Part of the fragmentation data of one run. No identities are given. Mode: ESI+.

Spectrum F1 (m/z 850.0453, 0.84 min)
VS (> 70 %) at m/z 808.003.
S (30–70 %) at m/z 850.047.
M (10–30 %) at m/z 675.981, 809.001.
W (≤ 10 %) at m/z 227.918, 243.938, 245.933, 257.934, 299.921, 359.939, 451.956, 523.952, 563.971, 655.959.

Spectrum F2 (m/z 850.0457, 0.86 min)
VS (> 70 %) at m/z 808.004.
S (30–70 %) at m/z 850.054.
M (10–30 %) at m/z 245.934, 675.980, 809.009.
W (≤ 10 %) at m/z 179.044, 228.910, 317.939, 365.024, 411.941, 432.927, 441.991, 451.951, 676.973.

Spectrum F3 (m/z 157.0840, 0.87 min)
VS (> 70 %) at m/z 157.081.
M (10–30 %) at m/z 124.998, 141.995.
W (≤ 10 %) at m/z 129.075.

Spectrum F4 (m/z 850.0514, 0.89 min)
VS (> 70 %) at m/z 808.005.
S (30–70 %) at m/z 850.051.
M (10–30 %) at m/z 675.985, 809.003.
W (≤ 10 %) at m/z 227.924, 228.919, 236.960, 244.935, 245.935, 339.938, 431.946, 493.961, 523.952, 544.967.

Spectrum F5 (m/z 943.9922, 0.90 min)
VS (> 70 %) at m/z 943.986.
M (10–30 %) at m/z 448.024.
W (≤ 10 %) at m/z 191.066, 235.086, 313.993, 418.202, 554.786, 557.121, 594.184, 657.940, 703.940, 811.683, 866.958, 927.069.

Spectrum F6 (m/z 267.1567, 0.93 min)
VS (> 70 %) at m/z 267.154.
S (30–70 %) at m/z 95.082, 133.102, 237.221.
M (10–30 %) at m/z 127.111, 175.110, 181.123, 199.168, 235.009, 239.139, 245.110.
W (≤ 10 %) at m/z 172.098.

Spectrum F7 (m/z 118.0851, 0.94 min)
VS (> 70 %) at m/z 118.085.
M (10–30 %) at m/z 117.057, 118.064.

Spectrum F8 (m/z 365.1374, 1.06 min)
VS (> 70 %) at m/z 306.161, 363.264.
S (30–70 %) at m/z 183.097, 188.070, 205.094, 206.095, 247.046, 301.135, 320.151, 324.251, 341.230, 342.181, 345.270, 363.151.

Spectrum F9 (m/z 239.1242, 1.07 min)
VS (> 70 %) at m/z 82.067, 181.089.
S (30–70 %) at m/z 83.082, 95.086, 133.083, 213.011, 220.140.

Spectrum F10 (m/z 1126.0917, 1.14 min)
VS (> 70 %) at m/z 205.097.
S (30–70 %) at m/z 188.070.
M (10–30 %) at m/z 189.075, 206.098, 922.011, 923.009.
W (≤ 10 %) at m/z 203.055, 325.234, 433.944, 451.959, 549.808, 677.956, 943.995, 1047.297.

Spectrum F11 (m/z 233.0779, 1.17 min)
VS (> 70 %) at m/z 233.075.
M (10–30 %) at m/z 173.060.

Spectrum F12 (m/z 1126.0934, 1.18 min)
VS (> 70 %) at m/z 205.097.
S (30–70 %) at m/z 188.073.
M (10–30 %) at m/z 206.100, 922.015.
W (≤ 10 %) at m/z 147.064, 159.087, 189.081, 209.080, 323.101, 370.987, 680.001, 701.600, 789.990, 923.012.

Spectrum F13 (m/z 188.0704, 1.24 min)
VS (> 70 %) at m/z 188.069.
M (10–30 %) at m/z 165.980.
W (≤ 10 %) at m/z 114.965, 118.062, 128.060, 142.064, 144.075, 146.055, 147.066, 169.094, 181.945.

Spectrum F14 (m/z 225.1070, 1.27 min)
VS (> 70 %) at m/z 109.103, 111.119, 207.166, 208.107.
S (30–70 %) at m/z 123.117, 127.070, 209.188.

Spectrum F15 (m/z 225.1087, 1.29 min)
VS (> 70 %) at m/z 120.084, 167.073, 178.955, 209.151.
S (30–70 %) at m/z 105.032, 109.102, 127.109, 167.031, 182.122, 182.981, 191.078, 209.189.
M (10–30 %) at m/z 129.080, 184.986.

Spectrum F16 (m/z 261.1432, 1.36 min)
VS (> 70 %) at m/z 261.139.
M (10–30 %) at m/z 102.059, 132.099, 198.115.
W (≤ 10 %) at m/z 133.107, 167.109, 170.116, 173.862, 215.136, 220.157, 240.096, 246.100.

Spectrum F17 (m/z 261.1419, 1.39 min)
VS (> 70 %) at m/z 132.103.
S (30–70 %) at m/z 130.050, 198.107, 244.118.
M (10–30 %) at m/z 132.991, 146.055, 146.102, 170.124, 228.168, 237.069, 243.154, 245.095.
W (≤ 10 %) at m/z 243.055.

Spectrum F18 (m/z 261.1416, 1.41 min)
VS (> 70 %) at m/z 261.140.
M (10–30 %) at m/z 87.079, 102.065, 132.100, 244.041, 244.124.
W (≤ 10 %) at m/z 143.067, 147.122, 159.088, 183.098, 198.106, 243.133, 245.087.

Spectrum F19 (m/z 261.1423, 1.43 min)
VS (> 70 %) at m/z 261.139.
M (10–30 %) at m/z 86.095, 198.109.
W (≤ 10 %) at m/z 132.103, 133.106, 179.146, 188.075, 197.081, 227.166, 243.228, 244.120, 245.126, 256.910.

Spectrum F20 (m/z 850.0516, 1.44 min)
VS (> 70 %) at m/z 807.999.
S (30–70 %) at m/z 850.050.
M (10–30 %) at m/z 675.978, 808.993.
W (≤ 10 %) at m/z 147.043, 256.965, 262.868, 299.930, 319.926, 327.924, 403.957, 523.966, 543.973, 696.969.

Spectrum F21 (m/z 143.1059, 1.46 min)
VS (> 70 %) at m/z 125.097, 143.105.
M (10–30 %) at m/z 97.095.
W (≤ 10 %) at m/z 116.976.

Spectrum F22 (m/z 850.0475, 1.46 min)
VS (> 70 %) at m/z 807.999.
S (30–70 %) at m/z 850.044.
M (10–30 %) at m/z 543.967, 675.983, 808.999.
W (≤ 10 %) at m/z 175.989, 212.919, 276.973, 299.932, 317.936, 524.965, 541.024, 563.965, 655.953.

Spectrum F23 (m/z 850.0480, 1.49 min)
VS (> 70 %) at m/z 808.003.
S (30–70 %) at m/z 850.048.
M (10–30 %) at m/z 675.979, 808.996.
W (≤ 10 %) at m/z 175.995, 297.930, 319.941, 451.957, 543.974, 563.955, 583.965, 655.979, 676.988, 810.004.

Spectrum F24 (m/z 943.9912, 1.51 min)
VS (> 70 %) at m/z 943.990.
W (≤ 10 %) at m/z 365.134, 368.451, 369.116, 558.097, 585.032, 591.129, 602.087, 647.013, 657.981, 670.069, 676.029, 740.994, 783.117.

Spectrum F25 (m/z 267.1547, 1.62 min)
VS (> 70 %) at m/z 267.155.
S (30–70 %) at m/z 95.081, 103.041, 109.129, 191.110, 201.991, 244.919, 246.052.
M (10–30 %) at m/z 129.052, 169.911, 192.186, 250.153, 265.179.

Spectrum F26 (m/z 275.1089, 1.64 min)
VS (> 70 %) at m/z 275.109.
M (10–30 %) at m/z 108.074, 109.096, 257.145.
W (≤ 10 %) at m/z 123.112, 134.044, 155.109, 163.148, 164.145, 177.050, 229.150, 239.140, 255.110, 259.099.

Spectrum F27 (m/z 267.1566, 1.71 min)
VS (> 70 %) at m/z 267.156.
M (10–30 %) at m/z 95.051, 118.002, 135.118, 166.092, 207.185, 213.888, 223.070, 234.149, 239.233, 250.139, 265.149.
W (≤ 10 %) at m/z 239.144, 249.105.

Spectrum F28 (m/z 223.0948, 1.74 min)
VS (> 70 %) at m/z 223.091.
M (10–30 %) at m/z 161.078, 182.954, 200.970.
W (≤ 10 %) at m/z 113.137.

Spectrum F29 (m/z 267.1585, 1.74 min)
VS (> 70 %) at m/z 267.156.
M (10–30 %) at m/z 103.041, 208.266, 209.080, 226.025, 237.225, 247.051, 265.148.
W (≤ 10 %) at m/z 168.071, 226.739.

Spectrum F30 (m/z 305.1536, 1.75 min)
VS (> 70 %) at m/z 305.154.
M (10–30 %) at m/z 93.054, 137.059, 145.121, 151.043, 164.046, 191.144, 253.086, 285.116, 285.249, 288.142, 303.211.
W (≤ 10 %) at m/z 303.118.

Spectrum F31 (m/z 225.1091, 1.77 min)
VS (> 70 %) at m/z 225.105.
M (10–30 %) at m/z 95.049, 123.117, 185.050, 206.200, 207.121.
W (≤ 10 %) at m/z 207.091, 217.138, 223.040.

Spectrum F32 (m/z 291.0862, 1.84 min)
VS (> 70 %) at m/z 139.041, 291.090.
M (10–30 %) at m/z 121.062, 123.039, 124.045, 133.088, 147.040, 153.070, 165.055, 179.072, 218.068, 229.091, 275.204, 289.092.

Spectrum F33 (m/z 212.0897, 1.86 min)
VS (> 70 %) at m/z 212.093.
M (10–30 %) at m/z 95.087, 106.032, 119.084, 141.001, 149.056, 169.120, 195.107, 195.171.

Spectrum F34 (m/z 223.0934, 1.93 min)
VS (> 70 %) at m/z 161.134, 192.034.
S (30–70 %) at m/z 113.960, 159.966, 161.076, 177.984.

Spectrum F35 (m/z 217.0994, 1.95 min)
VS (> 70 %) at m/z 183.096.
S (30–70 %) at m/z 103.058, 107.047, 127.078, 170.145, 173.136, 185.079, 185.114, 201.104.
M (10–30 %) at m/z 136.079, 144.085, 189.157, 200.127.

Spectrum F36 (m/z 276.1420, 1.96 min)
VS (> 70 %) at m/z 276.141.
S (30–70 %) at m/z 116.031, 162.039.
M (10–30 %) at m/z 112.079, 163.050, 176.094, 188.068, 197.113, 205.099, 230.128, 230.151, 257.140, 259.121.
W (≤ 10 %) at m/z 223.135.

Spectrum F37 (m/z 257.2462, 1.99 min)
VS (> 70 %) at m/z 257.244.
M (10–30 %) at m/z 115.077, 163.082, 215.199, 223.143, 238.218, 240.072, 241.210.
W (≤ 10 %) at m/z 172.138, 185.125, 233.196, 239.144.

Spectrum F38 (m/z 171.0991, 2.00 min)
VS (> 70 %) at m/z 171.097.
M (10–30 %) at m/z 111.079.

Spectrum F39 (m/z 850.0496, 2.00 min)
VS (> 70 %) at m/z 807.998.
M (10–30 %) at m/z 675.984, 809.005, 850.051.
W (≤ 10 %) at m/z 284.948, 287.057, 305.096, 328.965, 451.963, 501.160, 543.961, 563.970, 635.968, 655.971.

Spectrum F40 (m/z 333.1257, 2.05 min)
VS (> 70 %) at m/z 167.068.
S (30–70 %) at m/z 149.061, 150.057, 181.052, 316.129.
M (10–30 %) at m/z 113.069, 137.058, 139.036, 173.135, 188.068, 261.270, 311.190, 313.205, 331.216.

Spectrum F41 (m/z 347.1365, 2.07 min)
VS (> 70 %) at m/z 185.081.
M (10–30 %) at m/z 186.086, 311.124, 328.199.
W (≤ 10 %) at m/z 87.057, 123.046, 153.053, 199.176, 219.081, 227.087, 227.186, 264.106, 311.179, 345.216.

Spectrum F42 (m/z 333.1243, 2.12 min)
VS (> 70 %) at m/z 167.072.
S (30–70 %) at m/z 137.060, 187.142, 188.072, 315.117.
M (10–30 %) at m/z 145.083, 149.065, 168.074, 205.088, 212.146, 243.065, 243.149, 265.105, 298.124.

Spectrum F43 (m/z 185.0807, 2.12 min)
VS (> 70 %) at m/z 185.077.
S (30–70 %) at m/z 153.054, 167.111.
M (10–30 %) at m/z 125.055, 143.963, 157.995, 170.060.
W (≤ 10 %) at m/z 159.942, 168.068.

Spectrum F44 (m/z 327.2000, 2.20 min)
VS (> 70 %) at m/z 327.204.
S (30–70 %) at m/z 325.160.
M (10–30 %) at m/z 133.083, 177.057, 177.112, 239.147, 262.092, 267.267, 280.170, 283.180, 285.273, 308.111, 325.122, 325.276.

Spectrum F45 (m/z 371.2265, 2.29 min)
VS (> 70 %) at m/z 371.223.
S (30–70 %) at m/z 177.109.
M (10–30 %) at m/z 89.059, 120.077, 133.084, 191.089, 194.054, 207.093, 209.156, 221.145, 222.149, 327.198, 353.206, 369.191.

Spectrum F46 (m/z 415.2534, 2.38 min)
VS (> 70 %) at m/z 177.111.
S (30–70 %) at m/z 89.063, 133.088.
M (10–30 %) at m/z 145.051, 178.127, 193.104, 225.076, 235.133, 258.157, 311.086, 328.226, 372.235, 395.194, 401.244.

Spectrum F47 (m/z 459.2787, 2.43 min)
VS (> 70 %) at m/z 459.275.
S (30–70 %) at m/z 245.119.
M (10–30 %) at m/z 131.068, 133.056, 133.086, 150.100, 173.100, 177.112, 181.054, 187.075, 191.101, 203.068, 263.125, 275.140.

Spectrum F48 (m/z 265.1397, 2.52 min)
VS (> 70 %) at m/z 249.110, 265.141.
M (10–30 %) at m/z 144.056, 151.068, 161.161, 187.078, 187.111, 195.102, 199.080, 204.072, 204.116, 205.122, 225.032, 231.141.

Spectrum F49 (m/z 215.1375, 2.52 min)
VS (> 70 %) at m/z 215.136.
M (10–30 %) at m/z 154.123, 172.135.
W (≤ 10 %) at m/z 95.086, 113.102, 155.104, 173.138, 179.105, 189.110, 197.105, 197.126.

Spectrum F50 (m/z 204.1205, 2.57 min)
VS (> 70 %) at m/z 158.117, 204.122.
M (10–30 %) at m/z 86.094, 159.119, 173.060, 186.113.
W (≤ 10 %) at m/z 90.050, 102.050, 157.064, 169.044, 174.060, 185.087, 187.109.

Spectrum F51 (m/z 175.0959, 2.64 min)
VS (> 70 %) at m/z 175.094.
M (10–30 %) at m/z 157.086.
W (≤ 10 %) at m/z 87.081, 113.097, 129.089, 159.073.

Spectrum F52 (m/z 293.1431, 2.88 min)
VS (> 70 %) at m/z 293.140.
S (30–70 %) at m/z 139.046, 181.059.
M (10–30 %) at m/z 121.100, 163.105, 194.095, 207.051, 215.019, 219.101, 234.079, 253.082, 258.190, 269.065, 278.129.

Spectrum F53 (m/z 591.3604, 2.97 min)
VS (> 70 %) at m/z 267.158, 293.142.
S (30–70 %) at m/z 445.187.
M (10–30 %) at m/z 105.035, 177.113, 211.092, 265.164, 309.165, 320.131, 325.203, 347.151, 349.150, 446.199, 503.318.

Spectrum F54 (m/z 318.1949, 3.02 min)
VS (> 70 %) at m/z 89.059, 133.086.
S (30–70 %) at m/z 167.039, 177.113, 283.170, 309.195.
M (10–30 %) at m/z 87.046, 151.093, 161.083, 165.060, 188.068, 221.132, 228.050, 297.101.

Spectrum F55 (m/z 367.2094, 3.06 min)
VS (> 70 %) at m/z 367.205.
S (30–70 %) at m/z 236.138, 365.140, 365.194.
M (10–30 %) at m/z 127.072, 133.084, 181.053, 218.125, 251.127, 349.170, 351.215.
W (≤ 10 %) at m/z 182.066, 212.103, 231.054.

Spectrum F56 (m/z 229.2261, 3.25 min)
VS (> 70 %) at m/z 229.224.
S (30–70 %) at m/z 149.060, 184.168, 211.096.
M (10–30 %) at m/z 150.068, 192.146, 213.109.
W (≤ 10 %) at m/z 103.074, 109.063, 149.147, 183.107, 187.055, 193.112, 207.062.

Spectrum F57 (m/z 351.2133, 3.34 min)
VS (> 70 %) at m/z 351.212.
W (≤ 10 %) at m/z 141.091, 151.144, 207.132, 223.125, 233.078, 245.121, 290.137, 298.165, 333.171, 333.208, 333.242, 349.162, 349.191.

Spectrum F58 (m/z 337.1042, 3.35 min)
VS (> 70 %) at m/z 335.186, 337.104.
M (10–30 %) at m/z 87.042, 121.085, 145.086, 151.035, 205.114, 222.074, 240.137, 254.106, 278.177, 283.137, 291.082, 334.673.

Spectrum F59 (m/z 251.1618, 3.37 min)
VS (> 70 %) at m/z 251.159.
M (10–30 %) at m/z 245.974.
W (≤ 10 %) at m/z 111.072, 125.093, 154.088, 173.094, 215.143, 217.140, 230.081, 232.104, 233.153, 235.060.

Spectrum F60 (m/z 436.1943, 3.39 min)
VS (> 70 %) at m/z 401.162, 419.170.
S (30–70 %) at m/z 166.054, 219.099, 236.136, 249.142, 291.099, 337.104, 434.287.
M (10–30 %) at m/z 129.045, 183.099, 200.107, 272.156, 289.071.

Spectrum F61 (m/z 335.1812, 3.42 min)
VS (> 70 %) at m/z 335.181.
M (10–30 %) at m/z 109.104, 123.082, 129.101, 130.069, 145.084, 163.111, 168.076, 171.083, 181.045, 189.110, 257.107, 328.144, 333.144.

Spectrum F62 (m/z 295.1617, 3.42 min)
VS (> 70 %) at m/z 211.076, 279.138.
S (30–70 %) at m/z 167.143, 225.094.
M (10–30 %) at m/z 83.081, 147.118, 151.073, 161.092, 168.102, 193.122, 209.078, 213.083, 277.093, 293.200.

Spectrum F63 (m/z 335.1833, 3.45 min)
VS (> 70 %) at m/z 335.180.
M (10–30 %) at m/z 134.110, 261.152, 333.170.
W (≤ 10 %) at m/z 165.068, 168.073, 181.054, 200.107, 234.105, 275.073, 291.122, 291.154, 317.134, 333.124.

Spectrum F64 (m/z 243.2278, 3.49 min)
VS (> 70 %) at m/z 243.228.
S (30–70 %) at m/z 207.138, 209.151.
M (10–30 %) at m/z 107.048, 115.073, 123.115, 131.078, 183.175, 216.054, 225.147, 227.061, 231.062.

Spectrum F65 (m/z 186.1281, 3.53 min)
VS (> 70 %) at m/z 186.130.
M (10–30 %) at m/z 107.053, 139.107, 151.068, 151.112, 157.120, 163.115, 164.117, 167.099.

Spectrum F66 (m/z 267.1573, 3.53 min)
VS (> 70 %) at m/z 267.155.
M (10–30 %) at m/z 247.164.
W (≤ 10 %) at m/z 99.046, 159.117, 178.095, 202.132, 241.055, 249.107, 249.181, 249.267, 250.177, 251.165.

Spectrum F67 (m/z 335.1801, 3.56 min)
VS (> 70 %) at m/z 335.181.
M (10–30 %) at m/z 143.084, 143.104, 333.174.
W (≤ 10 %) at m/z 127.073, 194.083, 224.047, 232.142, 241.087, 247.134, 271.165, 273.136, 295.070, 317.297.

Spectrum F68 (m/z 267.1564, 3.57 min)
VS (> 70 %) at m/z 267.152.
M (10–30 %) at m/z 93.072, 209.113.
W (≤ 10 %) at m/z 95.047, 113.056, 132.105, 147.824, 148.165, 167.112, 205.081, 207.166, 234.989, 249.149, 252.058.

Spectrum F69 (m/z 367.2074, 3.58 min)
VS (> 70 %) at m/z 365.198, 367.205.
S (30–70 %) at m/z 365.130.
M (10–30 %) at m/z 123.042, 139.047, 167.104, 171.115, 225.110, 249.106, 251.127, 257.177, 331.222, 332.189, 349.202.

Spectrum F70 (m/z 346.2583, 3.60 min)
VS (> 70 %) at m/z 346.262.
S (30–70 %) at m/z 165.091, 167.074, 177.092, 181.051, 273.181.
M (10–30 %) at m/z 97.065, 155.109, 191.103, 199.069, 205.128, 214.149, 309.211, 329.247.

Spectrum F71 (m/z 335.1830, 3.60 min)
VS (> 70 %) at m/z 335.181.
M (10–30 %) at m/z 99.038, 190.119, 236.076, 279.161, 304.090.
W (≤ 10 %) at m/z 176.064, 201.095, 275.120, 277.188, 299.156, 303.082, 316.121, 333.164.

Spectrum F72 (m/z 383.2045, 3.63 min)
VS (> 70 %) at m/z 383.208.
S (30–70 %) at m/z 167.070.
M (10–30 %) at m/z 123.041, 181.084, 184.078, 203.111, 207.102, 265.129, 267.116, 300.095, 321.170, 381.185.
W (≤ 10 %) at m/z 107.082, 313.096.

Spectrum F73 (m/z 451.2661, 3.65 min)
VS (> 70 %) at m/z 451.263.
M (10–30 %) at m/z 133.086, 433.253, 449.233.
W (≤ 10 %) at m/z 125.061, 166.089, 177.111, 233.119, 246.152, 248.089, 250.065, 309.169, 432.240, 449.265.

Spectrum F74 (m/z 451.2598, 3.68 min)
VS (> 70 %) at m/z 449.260.
S (30–70 %) at m/z 133.088, 167.065, 227.132, 432.248, 433.273.
M (10–30 %) at m/z 87.047, 165.057, 184.101, 260.122, 337.151, 376.217, 391.206, 411.142.

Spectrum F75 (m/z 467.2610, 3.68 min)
VS (> 70 %) at m/z 465.246.
S (30–70 %) at m/z 251.125, 465.278.
M (10–30 %) at m/z 97.070, 151.081, 165.090, 177.112, 253.141, 306.156, 321.229, 349.200, 351.161, 414.236, 420.294.

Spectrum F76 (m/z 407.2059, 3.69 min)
VS (> 70 %) at m/z 407.200.
M (10–30 %) at m/z 173.066, 233.118, 249.113, 251.126, 252.127, 265.135, 293.139, 405.194, 405.219, 405.271.
W (≤ 10 %) at m/z 141.097, 268.163, 312.216.

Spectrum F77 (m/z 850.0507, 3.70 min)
VS (> 70 %) at m/z 808.004.
S (30–70 %) at m/z 850.054.
M (10–30 %) at m/z 201.133, 439.245, 543.968, 675.972, 809.003.
W (≤ 10 %) at m/z 177.051, 234.087, 273.152, 317.190, 506.319, 563.972, 847.366.

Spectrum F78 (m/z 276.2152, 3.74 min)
VS (> 70 %) at m/z 276.217.
M (10–30 %) at m/z 95.085, 122.102, 133.093, 149.092, 167.138, 177.093, 178.115, 188.157, 215.123, 235.131, 239.161, 258.044, 262.139.

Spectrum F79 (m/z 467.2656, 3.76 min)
VS (> 70 %) at m/z 467.260.
S (30–70 %) at m/z 465.249.
M (10–30 %) at m/z 139.049, 163.074, 165.092, 169.084, 200.163, 215.129, 249.141, 265.164, 295.103, 347.206, 375.231, 449.264.

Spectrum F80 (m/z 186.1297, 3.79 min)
VS (> 70 %) at m/z 163.115.
M (10–30 %) at m/z 97.059, 99.057, 121.066, 159.087, 181.122.

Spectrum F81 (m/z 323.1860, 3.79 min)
VS (> 70 %) at m/z 323.185.
M (10–30 %) at m/z 223.135, 231.129, 243.172, 245.156, 249.153, 275.182, 283.262, 303.192, 305.180, 306.208, 307.225, 321.164, 321.198.

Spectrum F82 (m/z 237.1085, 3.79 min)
VS (> 70 %) at m/z 194.131.
S (30–70 %) at m/z 114.011, 197.075, 219.108.

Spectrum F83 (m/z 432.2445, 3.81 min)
VS (> 70 %) at m/z 432.242.
S (30–70 %) at m/z 104.075, 359.217, 415.233.
M (10–30 %) at m/z 106.075, 125.089, 153.091, 184.109, 211.142, 213.119, 237.090, 286.114, 296.070, 412.211.

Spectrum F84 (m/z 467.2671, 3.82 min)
VS (> 70 %) at m/z 467.273.
M (10–30 %) at m/z 465.251.
W (≤ 10 %) at m/z 101.071, 139.053, 169.132, 185.123, 235.141, 252.170, 267.167, 317.098, 349.159, 432.275, 447.250, 449.261.

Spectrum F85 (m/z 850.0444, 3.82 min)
VS (> 70 %) at m/z 808.006.
S (30–70 %) at m/z 850.051.
M (10–30 %) at m/z 809.029.
W (≤ 10 %) at m/z 165.091, 167.078, 185.129, 328.974, 339.957, 343.100, 415.214, 449.248, 563.989, 637.242, 675.978.

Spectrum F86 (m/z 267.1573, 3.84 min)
VS (> 70 %) at m/z 267.154.
M (10–30 %) at m/z 105.028, 139.078, 169.124, 173.009, 179.105, 191.111, 199.025, 205.119, 207.096, 231.132, 234.152, 249.155, 249.210.

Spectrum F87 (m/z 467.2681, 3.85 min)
VS (> 70 %) at m/z 467.273.
S (30–70 %) at m/z 465.250.
W (≤ 10 %) at m/z 109.103, 121.039, 157.162, 167.064, 185.085, 220.128, 251.163, 302.216, 319.105, 431.233, 449.232, 449.267.

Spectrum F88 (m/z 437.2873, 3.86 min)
VS (> 70 %) at m/z 437.288.
M (10–30 %) at m/z 435.237, 435.268.
W (≤ 10 %) at m/z 109.065, 189.043, 189.108, 236.120, 251.076, 267.159, 284.069, 368.193, 420.276, 421.216, 435.326.

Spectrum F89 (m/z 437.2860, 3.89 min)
VS (> 70 %) at m/z 437.287.
S (30–70 %) at m/z 435.260.
M (10–30 %) at m/z 419.278.
W (≤ 10 %) at m/z 97.027, 150.077, 173.117, 181.093, 193.160, 203.108, 289.143, 335.180, 357.174, 376.219, 417.143.

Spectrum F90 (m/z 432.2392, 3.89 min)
VS (> 70 %) at m/z 233.079, 240.101.
S (30–70 %) at m/z 111.050, 139.111, 149.091, 195.101, 212.160, 215.072, 223.109, 225.105, 238.136, 239.146, 396.252, 414.256.

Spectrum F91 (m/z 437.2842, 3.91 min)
VS (> 70 %) at m/z 437.285.
S (30–70 %) at m/z 435.265.
M (10–30 %) at m/z 435.227.
W (≤ 10 %) at m/z 133.083, 201.106, 209.114, 217.151, 219.080, 219.139, 229.142, 251.166, 275.168, 375.208, 419.239.

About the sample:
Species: Homo sapiens
Acquired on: maXis
Preparation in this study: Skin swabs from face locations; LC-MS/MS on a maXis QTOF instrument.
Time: day 1, 24 hours after first use
Treatment: Colgate facial cleanser
Material: facial skin swab
Data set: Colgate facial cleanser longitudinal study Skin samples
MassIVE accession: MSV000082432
